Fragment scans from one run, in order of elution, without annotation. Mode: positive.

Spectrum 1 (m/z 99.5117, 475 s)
Tall, > 50 %: [91.0239 / 88.0048]
Medium, 15–50 %: [98.0082]

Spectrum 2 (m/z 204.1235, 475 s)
Tall, > 50 %: [204.1199 / 130.0893]
Medium, 15–50 %: [189.1128 / 188.0398 / 180.0191 / 177.0676 / 163.0997 / 162.9070 / 135.9894 / 87.0451]

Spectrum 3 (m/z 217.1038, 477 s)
Tall, > 50 %: [217.1054]
Medium, 15–50 %: [199.1060]
Short, ≤ 15 %: [214.1418 / 202.0853 / 192.9626 / 191.0754 / 172.0974 / 160.0948 / 158.0737 / 156.9956 / 148.9431 / 144.0987 / 141.0600 / 136.0706 / 135.0982 / 130.0893 / 116.0667 / 87.0413 / 83.0844]

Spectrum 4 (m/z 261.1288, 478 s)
Tall, > 50 %: [261.1291]
Medium, 15–50 %: [219.0780 / 217.1371 / 203.1492 / 202.1360 / 200.1256 / 172.1051 / 167.0926 / 150.1100 / 149.0935]
Short, ≤ 15 %: [245.1073 / 238.0004 / 220.1534 / 187.1111 / 165.1016 / 163.1480 / 161.0672 / 80.9471]

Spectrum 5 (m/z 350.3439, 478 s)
Tall, > 50 %: [350.3440]
Medium, 15–50 %: [348.1932 / 334.3036 / 333.3156 / 331.2136 / 322.3152 / 321.3201 / 309.2158 / 308.3249 / 307.2575 / 307.1809 / 304.2608 / 304.2261 / 298.1534 / 293.2031 / 277.1361 / 276.1540 / 265.2776 / 264.1875 / 257.2503 / 254.0903 / 252.2334 / 233.9081 / 230.0954 / 229.1494 / 209.0805 / 205.0779 / 196.0542 / 182.1888 / 165.1119 / 162.9069 / 133.1066 / 132.9874 / 127.0885]
Short, ≤ 15 %: [347.8631]

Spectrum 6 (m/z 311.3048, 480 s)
Tall, > 50 %: [289.2774 / 288.9900 / 269.1776 / 212.1417 / 198.9965 / 172.0947 / 171.0842 / 121.0279 / 107.9685 / 80.9453]
Medium, 15–50 %: [311.3065 / 309.1422 / 275.1207 / 274.1092 / 271.2628 / 270.1833 / 269.1320 / 264.1713 / 256.2626 / 254.1219 / 244.8582 / 233.0816 / 136.0473 / 101.0547 / 97.1009]
Short, ≤ 15 %: [115.0705]

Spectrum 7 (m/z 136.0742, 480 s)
Tall, > 50 %: [136.0752]
Medium, 15–50 %: [108.0574]

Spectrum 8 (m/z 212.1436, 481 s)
Tall, > 50 %: [212.1423]
Medium, 15–50 %: [170.0948 / 153.0744 / 149.0668 / 134.0603 / 131.0889 / 130.0874]
Short, ≤ 15 %: [197.1021 / 196.1266 / 169.0988 / 168.0809 / 153.1629 / 153.0571 / 143.1147 / 123.1147 / 109.1016 / 105.0325]

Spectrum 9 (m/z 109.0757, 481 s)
Tall, > 50 %: [109.0754]
Medium, 15–50 %: [99.5157 / 87.0023]

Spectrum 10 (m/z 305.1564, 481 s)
Tall, > 50 %: [305.1554]
Medium, 15–50 %: [285.1701 / 264.1325 / 212.1157 / 184.9039 / 184.8796 / 179.1211 / 177.0516]
Short, ≤ 15 %: [213.1855 / 160.0268]

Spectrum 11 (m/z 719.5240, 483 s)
Tall, > 50 %: [719.5211]
Medium, 15–50 %: [717.5117 / 716.5907 / 716.5375 / 716.4363 / 715.6490 / 702.4561 / 686.9504 / 680.1099 / 674.9968 / 673.4996 / 607.4026 / 589.4756 / 581.2214 / 567.7832 / 551.2158 / 549.5599 / 546.0374 / 447.2859 / 409.4260 / 406.3422 / 389.7821 / 389.7036 / 383.1339 / 382.3054 / 381.3031 / 361.3256 / 337.2657 / 337.0958 / 333.2758 / 325.3093 / 312.0472 / 239.0599 / 226.9548 / 224.0737 / 99.0819]

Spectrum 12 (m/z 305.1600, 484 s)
Tall, > 50 %: [305.1604]
Medium, 15–50 %: [303.1382 / 249.1311 / 248.1452 / 248.1202 / 245.2225 / 224.2015 / 214.1301 / 140.1476 / 113.0597]
Short, ≤ 15 %: [302.3495 / 289.2640 / 276.1804 / 244.1060 / 240.1431 / 190.1119 / 156.1050 / 135.1190 / 98.0554]

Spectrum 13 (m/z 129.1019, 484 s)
Tall, > 50 %: [129.1035]
Medium, 15–50 %: [85.0403]

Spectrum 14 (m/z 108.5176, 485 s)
Tall, > 50 %: [101.4749 / 80.9418]

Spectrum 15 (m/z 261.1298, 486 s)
Tall, > 50 %: [261.1324]
Medium, 15–50 %: [224.1748 / 176.0715]
Short, ≤ 15 %: [252.9570 / 250.0877 / 219.1489 / 215.1175 / 207.1531 / 200.1960 / 188.0942 / 186.7985 / 183.0836 / 178.0928 / 176.1139 / 168.1480 / 164.0967]

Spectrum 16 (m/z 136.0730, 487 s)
Tall, > 50 %: [136.0728]
Medium, 15–50 %: [117.9571]

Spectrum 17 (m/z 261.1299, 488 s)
Tall, > 50 %: [261.1311]
Short, ≤ 15 %: [245.1011 / 243.0976 / 221.0748 / 218.1022 / 217.2632 / 216.2709 / 204.1196 / 203.1125 / 175.1099 / 125.0370]

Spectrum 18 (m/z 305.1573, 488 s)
Tall, > 50 %: [305.1590]
Medium, 15–50 %: [284.7876 / 279.1522 / 263.2094 / 247.2129 / 247.1285 / 229.1134 / 224.0111 / 217.0962 / 215.1729 / 201.1649 / 193.1200 / 190.8638 / 189.0498 / 184.8851 / 163.0592 / 162.9095 / 154.9843 / 135.1259]

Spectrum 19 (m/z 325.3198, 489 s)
Tall, > 50 %: [309.2159 / 286.2995 / 269.9548 / 267.2777 / 259.1129 / 237.9852 / 204.8617 / 135.0451 / 125.1371]
Medium, 15–50 %: [325.3206 / 323.3120 / 303.2799 / 300.1687 / 296.2547 / 295.7690 / 287.1580 / 285.2710 / 283.2631 / 273.2576 / 266.1788 / 263.8872 / 256.9603 / 254.0841 / 142.0654 / 111.1128]
Short, ≤ 15 %: [245.8737]

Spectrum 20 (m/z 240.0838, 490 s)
Tall, > 50 %: [172.0952]
Medium, 15–50 %: [240.0836 / 204.1537 / 200.1053 / 199.0415 / 181.0635 / 180.0564 / 158.0822 / 110.0903 / 99.1195 / 89.0618 / 81.0707]
Short, ≤ 15 %: [182.9680 / 172.9566]

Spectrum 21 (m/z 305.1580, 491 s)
Tall, > 50 %: [303.1695 / 303.1383 / 289.1255 / 289.0782 / 264.1747 / 263.8323 / 262.8418 / 259.1000 / 247.1441 / 242.9829 / 209.8920 / 201.1593 / 201.1085 / 195.0812 / 185.8758 / 167.0438 / 129.9872 / 125.0860 / 80.9490]
Medium, 15–50 %: [269.8731 / 229.1465 / 218.0024 / 193.0261]

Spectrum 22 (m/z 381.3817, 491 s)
Tall, > 50 %: [381.3829 / 379.1398 / 364.3060 / 337.3168 / 336.3839 / 320.3354 / 298.9230 / 295.0889 / 268.1155 / 253.2323 / 185.1636 / 172.0922 / 107.9707 / 107.0842 / 100.0759]
Medium, 15–50 %: [379.3637 / 364.1845 / 340.0610 / 338.3693 / 338.3365 / 331.1595 / 326.1531 / 320.2840 / 319.1429 / 309.2369 / 284.1740 / 267.2535 / 267.1463 / 264.2684 / 254.0999 / 240.1093 / 239.9614 / 216.9205 / 165.1656 / 155.1155 / 152.1460]

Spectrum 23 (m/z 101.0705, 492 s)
Tall, > 50 %: [101.0677 / 99.5297 / 99.0126]

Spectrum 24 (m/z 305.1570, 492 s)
Tall, > 50 %: [305.1605]
Medium, 15–50 %: [303.2907 / 303.1349 / 289.1154 / 241.1487 / 201.1706 / 177.0517 / 169.0232 / 168.0372 / 163.0466]
Short, ≤ 15 %: [250.3143 / 107.9645]

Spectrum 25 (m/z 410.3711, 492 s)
Tall, > 50 %: [410.3719 / 408.3325 / 408.2401 / 408.1959 / 392.3574 / 381.2333 / 369.1414 / 366.4076 / 359.3217 / 355.2143 / 351.2758 / 348.3213 / 327.2169 / 264.2620 / 245.2288 / 216.9235 / 215.0972 / 212.0724 / 192.1819 / 155.1774 / 142.1270 / 97.1010 / 94.0687]
Medium, 15–50 %: [408.3647 / 377.3264 / 376.8438 / 373.2285 / 353.2715 / 338.3467 / 331.2139 / 302.2944 / 283.0992 / 271.1714 / 250.9438 / 173.0063 / 107.0842]

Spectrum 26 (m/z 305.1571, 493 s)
Tall, > 50 %: [305.1576]
Medium, 15–50 %: [303.1211 / 262.8322 / 257.1261 / 245.0576 / 234.1850 / 221.0956 / 200.1033 / 196.0404 / 184.8905 / 140.9019]
Short, ≤ 15 %: [207.1189]

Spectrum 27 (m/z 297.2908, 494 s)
Tall, > 50 %: [297.2916 / 257.2475]
Medium, 15–50 %: [283.1728 / 275.2529 / 273.2478 / 269.1584 / 258.2623 / 258.1345 / 255.1342 / 254.1380 / 254.1064 / 253.1596 / 253.0489 / 239.2260 / 231.2038 / 230.9771 / 224.1957 / 222.0989 / 214.0953 / 185.1664 / 184.8851 / 180.0591 / 178.1221 / 173.1038 / 171.1338 / 164.1095 / 162.9958 / 146.1273 / 136.9696 / 111.1149 / 95.0858]
Short, ≤ 15 %: [240.2357]

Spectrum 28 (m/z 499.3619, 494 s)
Tall, > 50 %: [499.3556]
Medium, 15–50 %: [497.3807 / 497.2232 / 477.4125 / 476.4052 / 451.3824 / 415.7259 / 400.7150 / 342.2608 / 337.1198 / 313.0103 / 269.0638 / 268.1183 / 267.1593 / 267.1171 / 263.2030 / 254.2458 / 254.1064 / 245.2226 / 240.1155 / 223.8684 / 212.0869 / 186.1150 / 184.8905 / 172.0609 / 167.0464 / 162.9070 / 133.0035]
Short, ≤ 15 %: [497.1611 / 477.3820 / 461.3293 / 451.2726 / 403.1943 / 371.1572 / 319.9640 / 246.2886]

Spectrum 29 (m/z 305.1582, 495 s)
Tall, > 50 %: [305.1569]
Medium, 15–50 %: [285.8120 / 266.9872 / 260.1477 / 249.1267 / 225.1285 / 222.1286 / 220.0740 / 164.9153 / 97.1010]
Short, ≤ 15 %: [303.3012 / 297.1384 / 200.0639 / 144.0654 / 127.1446 / 113.0556]

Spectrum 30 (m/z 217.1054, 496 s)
Tall, > 50 %: [217.1056]
Medium, 15–50 %: [137.0860]
Short, ≤ 15 %: [190.1011 / 181.1626 / 177.0888 / 176.0901 / 159.0902 / 158.0837 / 153.9416 / 147.0662 / 145.0814 / 141.1050 / 130.0871 / 100.0938 / 87.0432]

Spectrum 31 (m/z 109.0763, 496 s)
Tall, > 50 %: [109.0760]
Medium, 15–50 %: [109.1017 / 108.0844 / 108.0534]

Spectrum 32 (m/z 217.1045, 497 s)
Tall, > 50 %: [217.1051]
Short, ≤ 15 %: [200.0808 / 177.0835 / 175.1100 / 173.1162 / 158.0859 / 157.0829 / 150.9077 / 87.0469 / 81.0689 / 81.0349]

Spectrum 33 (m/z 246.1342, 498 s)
Tall, > 50 %: [186.1182 / 172.0944 / 124.0887]
Medium, 15–50 %: [246.1371 / 230.1681 / 212.1652 / 207.0617 / 204.1567 / 188.1108 / 188.0780 / 187.1195 / 162.9050 / 143.0934 / 125.0905 / 121.0783 / 107.9662 / 104.0528 / 87.0488]
Short, ≤ 15 %: [225.9885 / 201.1453 / 190.1587 / 175.1100 / 125.1216 / 102.0627 / 87.8986]

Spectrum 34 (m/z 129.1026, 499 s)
Tall, > 50 %: [129.1044]
Medium, 15–50 %: [110.0590 / 87.0432]

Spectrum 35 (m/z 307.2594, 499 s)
Tall, > 50 %: [305.2189 / 305.1601 / 305.1147 / 267.1301 / 266.0783 / 250.1445 / 223.1194 / 197.1081]
Medium, 15–50 %: [264.1425 / 253.1311 / 249.0639 / 229.1586 / 222.1227 / 221.1163 / 207.1274 / 195.0868 / 186.1064 / 106.0641]
Short, ≤ 15 %: [140.8854]

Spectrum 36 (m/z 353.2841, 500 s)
Tall, > 50 %: [353.2847 / 332.2965 / 313.2931]
Medium, 15–50 %: [351.3624 / 351.3261 / 351.2548 / 351.2081 / 337.1306 / 331.3047 / 318.2094 / 317.1711 / 314.2954 / 309.3033 / 308.3250 / 306.2374 / 300.6718 / 284.1474 / 283.2798 / 282.2767 / 271.2466 / 266.2501 / 266.1982 / 254.1031 / 224.1361 / 219.1075 / 208.0842 / 155.1179 / 153.1654 / 152.1509 / 143.0862 / 125.1349 / 125.0659 / 112.0599 / 99.0641 / 97.0461 / 84.0732]

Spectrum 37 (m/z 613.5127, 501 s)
Tall, > 50 %: [329.2421]
Medium, 15–50 %: [337.1086 / 330.2473]
Short, ≤ 15 %: [611.3337 / 610.8127 / 610.3018 / 595.2726 / 581.5521 / 573.2061 / 539.2845 / 485.9559 / 453.3528 / 430.9672 / 427.1496 / 377.3108 / 371.1762 / 365.1336 / 358.2784 / 347.2553 / 331.2406 / 331.0799 / 328.8552 / 321.0387 / 319.9922 / 314.1157 / 300.1686 / 296.1007 / 289.1795 / 284.2711 / 235.1291 / 234.1089 / 229.1194 / 219.1752 / 204.0600 / 168.0449 / 155.0461]

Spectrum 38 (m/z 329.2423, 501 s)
Tall, > 50 %: [329.2455 / 313.1967 / 286.2830]
Medium, 15–50 %: [327.1538 / 303.3010 / 299.2565 / 290.2116 / 290.0897 / 289.1423 / 287.2918 / 286.8110 / 283.1760 / 282.2767 / 269.1256 / 268.2685 / 268.1773 / 250.2576 / 247.2410 / 213.2292 / 207.1188 / 194.1021 / 193.9996 / 181.1946 / 181.0983 / 165.0710 / 160.1350 / 111.0813 / 110.1070 / 109.0725 / 98.0692 / 97.1039 / 91.0542]
Short, ≤ 15 %: [327.2851 / 273.1622]

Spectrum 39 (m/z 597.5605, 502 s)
Tall, > 50 %: [597.5613]
Medium, 15–50 %: [595.9212 / 595.3114 / 587.4161 / 581.5638 / 581.5329 / 581.4532 / 580.5570 / 471.1859 / 465.2319 / 458.9281 / 438.2662 / 430.1710 / 423.3531 / 419.2355 / 411.1172 / 365.1358 / 358.1881 / 345.2908 / 337.1232 / 337.0977 / 334.2928 / 327.1952 / 283.1426 / 275.0780 / 254.0999 / 245.1073 / 235.1382 / 228.0613 / 219.0575 / 218.1491 / 186.8937 / 172.0974 / 168.0732 / 153.0744 / 89.0580]

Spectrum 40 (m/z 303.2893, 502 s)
Tall, > 50 %: [301.1201 / 301.0546 / 285.2874 / 284.1572 / 267.1625 / 241.2381 / 201.1085 / 174.1011 / 169.0800 / 154.1068 / 143.0767]
Medium, 15–50 %: [285.8219 / 279.9068 / 218.1403 / 214.1359 / 205.1179 / 203.0700 / 164.0916]
Short, ≤ 15 %: [214.1592]

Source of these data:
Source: Homo sapiens
Mass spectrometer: maXis (Bruker Daltonics maXis series)
Preparation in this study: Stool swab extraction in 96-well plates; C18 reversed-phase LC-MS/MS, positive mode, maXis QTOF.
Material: human stool
Project: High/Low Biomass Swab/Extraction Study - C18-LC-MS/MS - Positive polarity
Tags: HighBiomass, LowBiomass
Repository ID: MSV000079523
